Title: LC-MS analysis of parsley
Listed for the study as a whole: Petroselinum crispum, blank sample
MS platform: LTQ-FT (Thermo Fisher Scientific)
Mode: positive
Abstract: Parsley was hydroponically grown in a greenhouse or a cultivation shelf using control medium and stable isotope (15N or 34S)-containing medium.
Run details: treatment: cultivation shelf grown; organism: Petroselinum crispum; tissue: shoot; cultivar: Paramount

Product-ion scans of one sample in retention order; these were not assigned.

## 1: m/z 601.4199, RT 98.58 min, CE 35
583.450 <0.377>
582.491 <1.000>
564.413 <0.221>
558.563 <0.126>
557.437 <0.119>
556.590 <0.072>
542.656 <0.239>
539.190 <0.076>
524.529 <0.065>
508.478 <0.192>
507.704 <0.099>
460.539 <0.081>
432.417 <0.109>
431.270 <0.080>
418.392 <0.071>
415.495 <0.077>
414.658 <0.134>
411.269 <0.204>
392.310 <0.072>
378.432 <0.196>
377.344 <0.143>
366.380 <0.079>
365.379 <0.093>
347.412 <0.092>
333.302 <0.074>
313.298 <0.070>
312.375 <0.102>
311.300 <0.126>
299.344 <0.068>
273.326 <0.074>
271.184 <0.073>
255.098 <0.086>
233.180 <0.130>
223.183 <0.086>
221.111 <0.101>
209.084 <0.112>

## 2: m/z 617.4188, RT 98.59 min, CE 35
601.483 <0.039>
600.589 <0.440>
599.453 <1.000>
582.491 <0.085>
581.529 <0.195>
573.502 <0.097>
572.432 <0.045>
571.602 <0.085>
560.436 <0.049>
559.292 <0.192>
557.867 <0.054>
543.489 <0.057>
525.357 <0.096>
517.557 <0.046>
515.665 <0.048>
505.390 <0.043>
471.303 <0.064>
447.445 <0.064>
436.953 <0.041>
430.298 <0.051>
419.373 <0.088>
403.196 <0.043>
401.350 <0.039>
393.385 <0.048>
391.462 <0.047>
364.331 <0.053>
353.068 <0.056>
345.281 <0.046>
333.294 <0.040>
307.369 <0.041>
286.255 <0.050>
273.255 <0.041>
247.251 <0.053>
237.206 <0.040>
233.289 <0.039>
191.123 <0.043>

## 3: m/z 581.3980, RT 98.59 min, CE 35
563.520 <1.000>
562.541 <0.386>
553.306 <0.074>
549.537 <0.077>
548.700 <0.056>
545.570 <0.114>
539.562 <0.146>
537.653 <0.071>
523.363 <0.287>
521.139 <0.078>
507.266 <0.110>
505.377 <0.105>
489.385 <0.111>
481.447 <0.099>
469.384 <0.059>
447.484 <0.070>
441.170 <0.059>
439.466 <0.081>
429.213 <0.056>
417.027 <0.162>
413.389 <0.106>
407.304 <0.067>
395.354 <0.119>
392.904 <0.056>
381.442 <0.059>
373.184 <0.195>
357.426 <0.074>
355.340 <0.064>
339.293 <0.057>
335.208 <0.058>
317.266 <0.095>
311.185 <0.085>
287.355 <0.066>
223.061 <0.071>
221.131 <0.062>
195.000 <0.056>

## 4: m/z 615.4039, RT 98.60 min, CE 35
598.319 <0.085>
597.437 <1.000>
596.594 <0.309>
587.494 <0.048>
578.937 <0.040>
573.106 <0.054>
571.261 <0.031>
569.265 <0.072>
557.427 <0.158>
555.936 <0.050>
539.274 <0.030>
527.387 <0.031>
523.532 <0.103>
521.883 <0.033>
509.320 <0.037>
485.569 <0.030>
463.364 <0.045>
461.402 <0.050>
443.437 <0.031>
429.438 <0.084>
427.512 <0.036>
419.404 <0.035>
415.430 <0.066>
393.192 <0.033>
379.420 <0.051>
375.389 <0.036>
358.844 <0.038>
353.234 <0.034>
327.253 <0.030>
313.322 <0.038>
309.167 <0.033>
301.340 <0.030>
289.127 <0.031>
245.214 <0.032>
221.001 <0.080>
191.161 <0.032>

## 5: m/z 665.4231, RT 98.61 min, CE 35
647.389 <0.180>
646.570 <0.224>
636.724 <0.036>
629.130 <0.074>
619.224 <0.097>
609.392 <0.062>
608.366 <1.000>
607.488 <0.253>
604.795 <0.062>
602.332 <0.032>
597.539 <0.032>
577.603 <0.033>
576.825 <0.062>
575.373 <0.047>
573.640 <0.042>
552.442 <0.379>
551.818 <0.129>
547.817 <0.041>
524.501 <0.033>
523.487 <0.064>
521.704 <0.031>
519.337 <0.033>
509.608 <0.031>
507.418 <0.031>
499.053 <0.030>
496.240 <0.081>
491.602 <0.043>
476.952 <0.087>
441.107 <0.030>
429.442 <0.049>
411.281 <0.038>
371.232 <0.060>
357.349 <0.042>
311.159 <0.034>
305.372 <0.072>
220.993 <0.034>

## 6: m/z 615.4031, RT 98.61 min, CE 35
598.356 <0.131>
597.436 <1.000>
596.663 <0.471>
582.581 <0.062>
579.673 <0.042>
578.917 <0.058>
568.626 <0.059>
565.351 <0.058>
557.523 <0.290>
555.594 <0.059>
547.448 <0.042>
523.383 <0.089>
522.515 <0.043>
515.440 <0.071>
483.303 <0.053>
457.366 <0.046>
447.290 <0.055>
445.271 <0.044>
441.265 <0.043>
429.364 <0.063>
415.221 <0.083>
383.182 <0.078>
363.169 <0.041>
359.313 <0.057>
357.132 <0.047>
327.317 <0.058>
323.086 <0.049>
311.205 <0.047>
309.320 <0.075>
303.301 <0.044>
275.203 <0.046>
269.095 <0.047>
249.165 <0.049>
237.153 <0.104>
221.227 <0.096>
207.085 <0.047>

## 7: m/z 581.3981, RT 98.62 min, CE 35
563.405 <1.000>
562.211 <0.078>
553.532 <0.072>
545.477 <0.071>
539.613 <0.131>
537.360 <0.060>
535.532 <0.129>
523.491 <0.211>
521.387 <0.140>
505.493 <0.068>
489.543 <0.111>
481.567 <0.138>
479.348 <0.054>
463.467 <0.063>
449.286 <0.071>
439.454 <0.074>
427.395 <0.056>
417.292 <0.062>
413.303 <0.243>
395.378 <0.133>
383.434 <0.091>
379.936 <0.053>
373.216 <0.114>
369.375 <0.071>
357.404 <0.063>
355.275 <0.068>
327.185 <0.068>
313.391 <0.060>
301.229 <0.055>
287.316 <0.062>
277.176 <0.057>
275.270 <0.054>
273.152 <0.089>
261.303 <0.072>
249.105 <0.059>
221.195 <0.072>

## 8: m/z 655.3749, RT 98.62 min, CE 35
640.553 <0.027>
637.407 <0.568>
636.489 <0.286>
627.332 <0.195>
623.430 <0.450>
622.357 <0.122>
619.561 <0.028>
613.335 <0.411>
611.383 <0.267>
609.464 <0.059>
605.383 <0.071>
597.412 <1.000>
595.460 <0.067>
594.681 <0.033>
585.220 <0.028>
581.535 <0.076>
563.478 <0.260>
549.496 <0.330>
539.474 <0.092>
505.261 <0.050>
491.362 <0.063>
474.378 <0.024>
457.481 <0.030>
441.434 <0.025>
425.321 <0.025>
403.327 <0.027>
399.417 <0.028>
390.340 <0.034>
357.137 <0.058>
349.310 <0.028>
327.400 <0.034>
325.209 <0.027>
293.245 <0.165>
275.004 <0.108>
267.243 <0.045>
265.239 <0.025>

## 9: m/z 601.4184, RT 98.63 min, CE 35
583.454 <0.373>
582.509 <1.000>
565.590 <0.088>
564.449 <0.208>
558.531 <0.130>
543.584 <0.066>
542.559 <0.231>
541.916 <0.126>
540.465 <0.061>
524.519 <0.105>
508.516 <0.203>
507.523 <0.061>
500.514 <0.140>
432.386 <0.201>
418.262 <0.129>
415.377 <0.071>
414.438 <0.061>
411.314 <0.079>
380.216 <0.062>
379.330 <0.076>
378.372 <0.272>
377.283 <0.137>
366.307 <0.061>
365.338 <0.118>
338.059 <0.092>
312.235 <0.064>
299.200 <0.080>
276.290 <0.061>
273.298 <0.109>
261.140 <0.078>
255.224 <0.073>
247.197 <0.060>
235.076 <0.060>
233.285 <0.121>
209.192 <0.097>
199.206 <0.059>

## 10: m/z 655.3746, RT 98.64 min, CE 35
638.596 <0.039>
637.436 <0.615>
636.519 <0.224>
627.363 <0.224>
623.424 <0.395>
622.529 <0.108>
613.344 <0.411>
611.387 <0.247>
610.696 <0.037>
609.286 <0.043>
605.244 <0.080>
597.525 <1.000>
596.908 <0.181>
595.481 <0.061>
594.753 <0.029>
587.476 <0.026>
585.487 <0.032>
581.389 <0.035>
579.459 <0.029>
569.437 <0.026>
568.667 <0.024>
563.311 <0.267>
549.360 <0.347>
539.482 <0.130>
535.508 <0.025>
521.086 <0.028>
505.435 <0.043>
491.443 <0.110>
388.423 <0.031>
349.419 <0.035>
329.218 <0.025>
293.143 <0.197>
275.154 <0.143>
272.131 <0.024>
267.164 <0.039>
247.143 <0.051>

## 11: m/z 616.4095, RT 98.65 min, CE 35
598.456 <0.371>
597.495 <1.000>
587.612 <0.052>
579.470 <0.084>
569.494 <0.040>
558.564 <0.046>
557.451 <0.271>
541.505 <0.047>
539.445 <0.055>
523.403 <0.129>
521.312 <0.055>
517.343 <0.048>
497.390 <0.040>
455.405 <0.043>
447.408 <0.070>
444.668 <0.044>
433.250 <0.035>
430.452 <0.037>
429.397 <0.201>
425.453 <0.042>
417.354 <0.036>
389.312 <0.065>
378.342 <0.050>
377.369 <0.103>
353.328 <0.035>
351.263 <0.053>
311.296 <0.064>
299.258 <0.043>
287.252 <0.062>
285.214 <0.044>
275.341 <0.039>
259.192 <0.052>
235.247 <0.039>
233.090 <0.056>
221.105 <0.051>
209.242 <0.053>

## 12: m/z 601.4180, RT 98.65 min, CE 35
583.422 <0.456>
582.517 <1.000>
565.632 <0.088>
564.503 <0.178>
558.523 <0.146>
543.620 <0.071>
542.503 <0.195>
541.560 <0.100>
508.371 <0.099>
500.461 <0.083>
460.376 <0.078>
432.345 <0.169>
431.329 <0.135>
418.407 <0.135>
417.164 <0.105>
414.385 <0.070>
411.279 <0.083>
392.360 <0.078>
391.375 <0.086>
379.324 <0.080>
378.360 <0.226>
377.057 <0.134>
366.392 <0.137>
364.771 <0.071>
347.311 <0.065>
314.328 <0.079>
311.295 <0.105>
299.318 <0.074>
277.234 <0.080>
264.287 <0.077>
262.224 <0.070>
249.198 <0.080>
247.180 <0.104>
233.221 <0.122>
221.157 <0.089>
208.982 <0.098>
